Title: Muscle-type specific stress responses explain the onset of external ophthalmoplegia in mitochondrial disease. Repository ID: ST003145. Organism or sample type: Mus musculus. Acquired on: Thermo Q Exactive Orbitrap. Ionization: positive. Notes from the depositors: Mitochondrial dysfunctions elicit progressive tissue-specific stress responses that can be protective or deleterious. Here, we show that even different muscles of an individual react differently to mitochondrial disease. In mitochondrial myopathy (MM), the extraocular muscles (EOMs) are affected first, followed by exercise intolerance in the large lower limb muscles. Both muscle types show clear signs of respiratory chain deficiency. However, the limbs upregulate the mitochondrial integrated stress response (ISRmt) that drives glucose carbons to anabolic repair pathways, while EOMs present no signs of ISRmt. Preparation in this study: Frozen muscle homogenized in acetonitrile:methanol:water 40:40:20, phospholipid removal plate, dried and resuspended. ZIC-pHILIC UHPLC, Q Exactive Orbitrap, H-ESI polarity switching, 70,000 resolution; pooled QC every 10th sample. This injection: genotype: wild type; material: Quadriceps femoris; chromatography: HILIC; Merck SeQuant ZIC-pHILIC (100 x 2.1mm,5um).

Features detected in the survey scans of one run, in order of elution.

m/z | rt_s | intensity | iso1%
74.071 | 1298 | 4.6e5 | -
193.002 | 1298 | 1.8e5 | -
60.056 | 1298 | 9.0e4 | -
215.125 | 1298 | 7.8e4 | -
104.071 | 1320 | 9.1e5 | -
82.053 | 1321 | 1.7e6 | -
81.045 | 1327 | 7.4e5 | -
64.016 | 1327 | 6.2e5 | -
114.066 | 1329 | 2.0e6 | -
104.071 | 1329 | 9.5e5 | -
82.053 | 1330 | 1.7e6 | -
171.113 | 1342 | 1.5e6 | -
82.053 | 1353 | 1.7e6 | -
114.066 | 1354 | 1.9e6 | -
114.066 | 1359 | 1.7e6 | -
82.053 | 1359 | 1.6e6 | -
104.071 | 1361 | 9.8e5 | -
81.045 | 1363 | 8.0e5 | -
114.066 | 1364 | 2.1e6 | -
171.113 | 1372 | 1.8e6 | -
100.076 | 1373 | 6.4e5 | -
104.071 | 1381 | 1.1e6 | -
64.016 | 1382 | 7.8e5 | -
82.052 | 1390 | 1.5e6 | -
82.053 | 1399 | 2.1e6 | -
64.016 | 1399 | 1.3e6 | -
104.071 | 1399 | 1.2e6 | -
81.045 | 1399 | 7.8e5 | -
100.076 | 1399 | 7.2e5 | -
104.071 | 1405 | 8.7e5 | -
82.053 | 1413 | 1.8e6 | -
128.954 | 1413 | 1.4e6 | -
104.071 | 1413 | 1.0e6 | -
64.016 | 1415 | 8.9e5 | -
64.016 | 1425 | 1.1e6 | -
104.071 | 1436 | 9.0e5 | -
64.016 | 1436 | 9.0e5 | -
